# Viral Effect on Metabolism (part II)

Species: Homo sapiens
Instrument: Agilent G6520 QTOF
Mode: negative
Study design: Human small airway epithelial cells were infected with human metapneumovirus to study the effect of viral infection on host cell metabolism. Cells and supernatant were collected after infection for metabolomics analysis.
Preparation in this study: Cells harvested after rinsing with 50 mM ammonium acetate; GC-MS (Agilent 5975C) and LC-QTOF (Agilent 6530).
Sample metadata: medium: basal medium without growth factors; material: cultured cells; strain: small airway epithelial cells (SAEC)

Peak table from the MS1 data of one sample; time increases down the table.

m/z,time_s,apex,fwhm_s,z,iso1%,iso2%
427.124,551,1.1e3,33,-,-,-
307.005,551,1.0e3,13,-,-,-
186.168,551,9.5e2,49,-,-,-
258.920,552,2.1e3,37,-,-,-
330.918,552,1.4e3,30,-,-,-
213.019,552,1.1e3,20,-,-,-
210.931,552,9.7e2,33,-,-,-
388.131,553,1.4e3,15,-,-,-
270.797,553,1.3e3,15,-,-,-
189.003,553,1.2e3,14,-,-,-
161.998,553,1.2e3,8,-,-,-
286.101,553,1.1e3,13,-,-,-
191.015,553,9.8e2,20,-,-,-
316.063,554,2.3e3,48,-,-,-
323.096,554,2.1e3,55,-,-,-
262.060,554,2.0e3,18,-,-,-
271.984,554,2.0e3,17,-,-,-
536.174,554,9.1e2,36,-,-,-
94.925,555,2.2e3,44,-,-,-
271.980,555,2.0e3,9,-,-,-
217.062,555,1.0e3,22,-,-,-
502.245,555,8.9e2,7,-,-,-
470.253,556,1.5e3,33,-,-,-
287.987,556,1.2e3,13,-,-,-
472.246,556,1.0e3,54,-,-,-
161.993,556,9.1e2,8,-,-,-
137.035,557,2.3e3,30,-,-,-
426.940,557,1.8e3,14,-,-,-
308.086,557,1.8e3,30,-,-,-
343.105,557,9.6e2,41,-,-,-
501.259,557,9.5e2,37,-,-,-
247.183,557,9.0e2,10,-,-,-
472.922,558,1.6e3,13,-,-,-
404.074,558,1.1e3,24,-,-,-
162.019,558,9.3e2,11,-,-,-
472.100,559,2.5e3,14,1,28,-
468.924,559,2.0e3,14,-,-,-
428.937,559,1.8e3,15,-,-,-
486.896,559,1.4e3,11,-,-,-
178.017,559,1.2e3,9,-,-,-
160.061,559,1.1e3,18,-,-,-
357.001,560,2.5e3,13,-,-,-
629.062,560,2.4e3,15,-,-,-
370.979,560,2.0e3,18,-,-,-
413.053,560,1.7e3,7,1,37,-
474.105,560,1.5e3,10,-,-,-
311.169,560,9.7e2,16,-,-,-
370.983,561,2.0e3,9,-,-,-
406.074,561,1.1e3,8,-,-,-
530.061,561,1.0e3,14,-,-,-
908.053,561,9.8e2,333,-,-,-
387.059,562,2.3e3,23,-,-,-
687.018,562,1.3e3,10,-,-,-
518.181,562,1.3e3,9,-,-,-
731.000,562,1.0e3,14,-,-,-
430.961,562,1.0e3,11,-,-,-
889.140,562,9.2e2,16,-,-,-
673.043,563,2.6e3,15,1,25,43
535.168,563,2.4e3,57,-,-,-
671.046,563,2.2e3,15,1,30,-
418.089,563,1.5e3,40,-,-,-
194.991,563,1.5e3,36,-,-,-
164.835,563,1.4e3,53,-,-,-
689.017,563,1.2e3,13,-,-,-
933.123,563,1.1e3,15,1,44,-
401.075,563,1.0e3,7,-,-,-
444.972,563,9.6e2,5,-,-,-
573.101,564,2.2e3,18,1,21,-
414.961,564,2.0e3,14,-,-,-
617.083,564,1.9e3,14,-,-,-
354.011,564,1.7e3,17,-,-,-
549.185,564,1.4e3,57,1,45,-
572.106,564,1.1e3,17,-,-,-
412.056,564,9.4e2,20,-,-,-
931.128,565,8.8e2,15,-,-,-
873.170,566,2.6e3,16,1,39,86
831.184,566,2.6e3,16,1,43,67
192.998,566,2.1e3,53,-,-,-
631.059,566,2.0e3,17,1,29,43
218.102,566,1.9e3,16,-,-,-
818.211,566,1.7e3,16,-,-,-
201.048,566,1.6e3,9,-,-,-
325.184,566,1.2e3,16,-,-,-
908.058,566,1.1e3,16,-,-,-
891.144,566,9.2e2,15,-,-,-
380.977,566,8.9e2,8,-,-,-
452.150,567,1.5e3,34,-,-,-
121.030,567,1.3e3,58,-,-,-
146.982,568,2.1e3,24,-,-,-
674.222,568,1.8e3,31,-,-,-
1091.266,568,9.5e2,19,-,-,-
1135.247,569,1.0e3,15,1,47,-
374.990,570,1.4e3,17,-,-,-
376.989,570,1.0e3,10,-,-,-
524.297,571,2.6e3,17,1,30,-
819.206,571,9.3e2,23,-,-,-
269.247,572,2.0e3,5,-,-,-
882.996,572,1.9e3,4,-,-,-
325.185,572,1.9e3,7,-,-,-
969.000,572,1.6e3,6,-,-,-
691.978,572,1.5e3,7,-,-,-
407.065,572,1.4e3,16,-,-,-
867.003,572,1.1e3,6,-,-,-
301.097,572,1.1e3,20,-,-,-
1062.020,572,1.1e3,31,-,-,-
267.232,572,1.0e3,5,-,-,-
255.377,572,9.8e2,12,-,-,-
807.990,572,9.1e2,59,-,-,-
735.268,572,9.0e2,40,1,58,-
866.009,572,8.9e2,9,-,-,-
1011.324,573,2.1e3,34,-,-,-
431.107,574,1.0e3,18,-,-,-
391.126,575,1.4e3,19,-,-,-
266.073,576,9.1e2,7,-,-,-
761.250,577,1.7e3,51,-,-,-
111.006,577,1.2e3,14,-,-,-
1012.328,577,1.0e3,27,-,-,-
609.183,578,2.3e3,15,-,-,-
351.103,578,1.4e3,17,-,-,-
253.070,578,1.4e3,8,-,-,-
193.006,578,1.3e3,15,-,-,-
998.353,579,1.3e3,46,-,-,-
393.069,579,1.1e3,12,-,-,-
631.168,580,1.0e3,13,-,-,-
837.192,581,1.8e3,49,-,-,-
199.171,581,1.3e3,43,-,-,-
522.281,582,1.1e3,18,-,-,-
1036.308,583,1.1e3,24,-,-,-
301.079,583,1.0e3,4,-,-,-
456.197,583,9.2e2,17,-,-,-
181.000,584,2.0e3,9,-,-,-
322.082,586,1.0e3,19,-,-,-
661.093,587,1.3e3,29,-,-,-
289.071,587,1.3e3,6,-,-,-
519.351,588,9.3e2,9,-,-,-
342.077,589,1.9e3,14,-,-,-
405.138,589,1.1e3,50,-,-,-
357.034,591,1.7e3,17,-,-,-
315.042,591,1.2e3,20,-,-,-
390.114,591,1.1e3,11,-,-,-
537.127,591,9.7e2,35,-,-,-
205.059,591,8.9e2,22,-,-,-
436.126,592,1.5e3,47,-,-,-
262.073,592,1.2e3,19,-,-,-
412.067,592,1.0e3,11,-,-,-
795.207,594,2.1e3,42,-,-,-
315.039,594,1.3e3,5,-,-,-
581.163,595,1.0e3,19,-,-,-
1021.333,596,1.8e3,48,1,34,-
782.234,596,1.5e3,36,-,-,-
911.381,596,9.7e2,30,-,-,-
198.963,596,9.0e2,12,-,-,-
286.102,597,1.2e3,96,-,-,-
218.105,598,1.1e3,14,-,-,-
527.151,598,9.2e2,15,-,-,-
305.020,599,1.3e3,11,-,-,-
121.031,599,1.3e3,16,-,-,-
281.099,599,1.1e3,35,-,-,-
219.081,600,1.2e3,14,-,-,-
412.206,600,8.8e2,23,-,-,-
910.374,601,1.5e3,10,-,-,-
172.004,601,1.1e3,44,-,-,-
456.193,601,1.1e3,23,-,-,-
388.814,602,1.0e3,35,-,-,-
365.268,603,1.1e3,6,-,-,-
910.384,604,1.6e3,19,-,-,-
225.082,604,1.0e3,7,-,-,-
390.115,605,1.6e3,28,-,-,-
305.075,605,1.1e3,19,-,-,-
880.180,605,8.9e2,17,-,-,-
661.169,606,1.6e3,20,1,55,37
865.216,607,2.2e3,35,1,38,-
1169.457,607,2.0e3,27,1,67,-
262.073,607,1.2e3,26,-,-,-
693.266,608,2.4e3,28,-,-,-
241.092,608,2.0e3,57,-,-,-
223.021,608,1.6e3,28,-,-,-
931.359,608,1.5e3,29,1,50,-
689.396,608,1.4e3,18,-,-,-
218.104,608,1.3e3,7,-,-,-
1168.348,608,1.2e3,26,-,-,-
433.289,608,1.0e3,23,-,-,-
536.131,608,8.8e2,44,-,-,-
230.984,609,1.5e3,6,-,-,-
417.069,609,1.1e3,33,-,-,-
595.145,609,9.8e2,29,-,-,-
1146.283,610,1.5e3,25,-,-,-
602.159,610,1.4e3,19,-,-,-
581.170,610,1.4e3,17,-,-,-
953.345,610,1.2e3,27,-,-,-
470.115,610,9.0e2,23,-,-,-
683.155,611,1.3e3,26,-,-,-
219.081,611,1.2e3,26,-,-,-
861.236,611,1.2e3,23,-,-,-
343.072,612,2.1e3,41,-,-,-
129.089,612,1.6e3,41,-,-,-
839.245,612,1.5e3,18,-,-,-
1139.274,612,9.4e2,30,-,-,-
671.183,612,8.9e2,36,-,-,-
130.044,613,1.7e3,34,-,-,-
1168.329,613,1.1e3,10,-,-,-
694.268,613,9.6e2,26,-,-,-
909.181,613,9.4e2,14,-,-,-
1042.316,613,9.3e2,35,-,-,-
412.063,613,8.8e2,5,-,-,-
1161.249,613,8.8e2,7,-,-,-
451.161,614,2.5e3,55,-,-,-
801.216,614,1.5e3,32,-,-,-
403.095,614,1.3e3,35,-,-,-
1147.280,614,1.1e3,22,-,-,-
975.328,614,1.0e3,25,-,-,-
649.197,615,1.7e3,43,1,58,-
377.046,615,1.6e3,45,-,-,-
258.054,615,1.5e3,30,-,-,-
879.190,615,1.5e3,39,-,-,-
236.078,615,1.3e3,26,-,-,-
1055.289,615,1.1e3,34,-,-,-
218.102,615,1.0e3,10,-,-,-
1167.263,616,1.8e3,24,-,-,-
619.112,616,1.7e3,37,-,-,-
715.246,616,1.7e3,26,-,-,-
707.118,616,1.5e3,24,-,-,-
799.225,616,1.5e3,20,-,-,-
923.164,616,1.2e3,33,-,-,-
686.144,616,1.2e3,37,-,-,-
305.075,616,1.1e3,10,-,-,-
236.080,616,1.0e3,13,-,-,-
339.048,616,9.9e2,22,-,-,-
746.415,616,9.2e2,20,-,-,-
945.208,616,8.9e2,18,-,-,-
505.080,617,1.9e3,30,-,-,-
241.217,617,1.8e3,105,-,-,-
434.191,617,1.3e3,6,-,-,-
365.262,617,1.2e3,14,-,-,-
901.172,617,1.2e3,30,-,-,-
455.167,618,2.6e3,29,-,-,-
359.031,618,2.3e3,8,-,-,-
704.371,618,2.3e3,21,-,-,-
641.090,618,2.1e3,27,-,-,-
717.397,618,1.8e3,23,-,-,-
930.256,618,1.6e3,35,-,-,-
991.164,618,1.5e3,15,-,-,-
703.382,618,1.1e3,24,-,-,-
731.219,618,8.8e2,30,-,-,-
837.476,619,2.0e3,19,1,51,-
1013.145,619,1.6e3,14,-,-,-
663.379,619,1.5e3,18,-,-,-
691.383,619,1.4e3,20,-,-,-
798.123,619,1.0e3,16,-,-,-
425.059,620,2.6e3,32,1,32,-
863.491,620,2.6e3,21,1,58,-
527.149,620,1.9e3,11,-,-,-
865.470,620,1.8e3,16,-,-,-
201.029,620,1.8e3,47,-,-,-
687.097,620,1.7e3,16,-,-,-
589.065,620,1.4e3,22,-,-,-
692.161,620,1.3e3,21,-,-,-
672.374,620,1.2e3,20,-,-,-
730.390,620,1.1e3,26,-,-,-
702.377,620,1.1e3,23,-,-,-
467.149,620,1.0e3,53,-,-,-
648.339,620,9.6e2,15,-,-,-
531.213,620,9.5e2,27,-,-,-
747.411,620,8.9e2,12,-,-,-
487.023,621,2.4e3,16,-,-,-
793.056,621,2.0e3,14,-,-,-
663.079,621,1.8e3,21,-,-,-
315.042,621,1.8e3,33,-,-,-
313.081,621,1.7e3,20,-,-,-
209.068,621,1.6e3,9,-,-,-
719.396,621,1.5e3,19,-,-,-
561.129,621,1.5e3,16,-,-,-
493.124,621,1.4e3,50,-,-,-
929.163,621,1.4e3,15,-,-,-
745.420,621,1.4e3,17,-,-,-
776.144,621,1.4e3,12,-,-,-
718.388,621,1.3e3,27,-,-,-
859.030,621,1.3e3,15,-,-,-
661.091,621,1.2e3,12,-,-,-
729.104,621,1.1e3,11,-,-,-
866.461,621,1.0e3,15,1,63,-
747.056,621,1.0e3,16,-,-,-
729.399,621,9.3e2,23,-,-,-
539.138,621,9.3e2,8,-,-,-
329.058,621,9.2e2,10,-,-,-
529.040,622,1.7e3,23,-,-,-
235.180,622,1.6e3,50,-,-,-
690.391,622,1.5e3,18,-,-,-
553.001,622,1.5e3,17,-,-,-
433.286,622,1.5e3,12,-,-,-
462.997,622,1.5e3,18,-,-,-
674.359,622,1.3e3,17,1,63,96
1035.123,622,1.2e3,14,-,-,-
647.347,622,1.2e3,22,-,-,-
633.295,622,1.1e3,11,-,-,-
399.027,622,1.1e3,14,-,-,-
705.056,622,1.1e3,13,3,145,-
472.062,622,1.0e3,9,-,-,-
371.076,622,9.9e2,16,-,-,-
683.073,622,9.9e2,11,-,-,-
706.385,622,9.0e2,14,-,-,-
673.368,622,8.9e2,11,-,-,-
716.387,622,8.8e2,24,-,-,-
590.254,623,2.2e3,44,1,45,-
518.183,623,2.1e3,49,-,-,-
688.372,623,2.0e3,23,-,-,-
731.409,623,1.8e3,20,1,63,58
583.106,623,1.4e3,6,-,-,-
448.047,623,1.2e3,15,-,-,-
424.989,623,1.0e3,19,-,-,-
419.050,624,2.5e3,34,-,-,-
516.063,624,2.1e3,16,-,-,-
633.301,624,1.4e3,41,-,-,-
390.120,624,1.2e3,6,-,-,-
464.987,624,8.9e2,10,-,-,-
422.993,625,2.4e3,25,-,-,-
682.930,625,2.0e3,20,-,-,-
225.080,625,1.4e3,48,-,-,-
578.019,625,1.3e3,11,-,-,-
365.266,625,1.3e3,12,-,-,-
526.968,625,1.3e3,23,-,-,-
616.955,625,1.2e3,15,-,-,-
644.011,625,1.1e3,12,-,-,-
689.078,625,1.0e3,16,-,-,-
401.014,625,9.9e2,23,-,-,-
354.119,625,9.3e2,13,-,-,-
722.922,625,9.2e2,15,-,-,-
1010.038,625,8.9e2,19,-,-,-
272.011,625,8.8e2,12,-,-,-
190.009,626,2.4e3,20,-,-,-
295.973,626,1.8e3,16,-,-,-
421.006,626,1.8e3,20,-,-,-
528.960,626,1.3e3,18,-,-,-
211.064,626,1.2e3,99,-,-,-
199.170,626,1.2e3,33,-,-,-
279.059,626,1.1e3,16,-,-,-
594.958,626,1.1e3,39,-,-,-
676.924,626,9.9e2,14,-,-,-
151.025,626,9.6e2,9,-,-,-
634.927,626,8.9e2,20,-,-,-
174.106,627,1.2e3,48,-,-,-
592.956,627,1.2e3,6,-,-,-
329.984,627,1.0e3,39,-,-,-
430.974,627,9.5e2,51,-,-,-
178.058,628,2.1e3,45,-,-,-
407.023,628,1.8e3,11,-,-,-
143.021,628,1.5e3,37,-,-,-
339.044,628,1.4e3,13,-,-,-
367.113,628,1.0e3,14,-,-,-
512.000,628,9.8e2,15,-,-,-
217.003,628,9.2e2,47,-,-,-
361.946,629,2.2e3,14,-,-,-
660.948,629,2.0e3,21,-,-,-
401.935,629,1.6e3,14,-,-,-
162.962,629,1.4e3,10,-,-,-
563.321,629,1.3e3,15,1,52,-
580.345,629,1.3e3,17,-,-,-
530.964,629,1.2e3,21,-,-,-
258.050,629,9.8e2,6,-,-,-
246.004,629,9.6e2,11,-,-,-
467.911,630,1.2e3,9,-,-,-
304.930,631,1.0e3,6,-,-,-
295.906,631,9.2e2,7,-,-,-
380.996,632,1.9e3,7,-,-,-
277.087,632,1.5e3,21,-,-,-
450.977,632,1.3e3,15,-,-,-
205.054,632,1.1e3,17,-,-,-
480.969,633,1.7e3,66,-,-,-
277.016,633,1.2e3,4,-,-,-
544.965,633,1.1e3,45,-,-,-
127.001,633,8.8e2,27,-,-,-
410.986,634,2.3e3,47,-,-,-
258.986,634,1.8e3,53,-,-,-
276.942,634,1.4e3,15,-,-,-
238.957,634,1.4e3,67,-,-,-
354.857,634,1.3e3,66,-,-,-
315.048,634,1.3e3,23,-,-,-
512.985,634,1.3e3,18,-,-,-
218.986,634,1.1e3,19,-,-,-
368.895,634,1.1e3,11,-,-,-
541.150,634,1.0e3,9,-,-,-
512.976,635,1.3e3,22,-,-,-
247.983,635,1.2e3,34,-,-,-
474.954,635,1.0e3,15,-,-,-
275.102,635,1.0e3,11,-,-,-
326.907,635,9.8e2,28,-,-,-
345.081,635,9.7e2,6,-,-,-
706.996,635,9.1e2,22,-,-,-
194.984,636,1.1e3,22,-,-,-
434.946,637,1.9e3,43,-,-,-
145.064,637,1.2e3,13,-,-,-
365.263,637,1.2e3,12,-,-,-
165.016,637,1.0e3,15,-,-,-
652.790,637,1.0e3,23,-,-,-
512.830,637,9.0e2,35,-,-,-
254.959,638,1.8e3,77,-,-,-
434.855,639,2.2e3,49,-,-,-
562.799,639,2.0e3,44,-,-,-
387.024,639,1.6e3,41,-,-,-
930.687,639,1.3e3,38,-,-,-
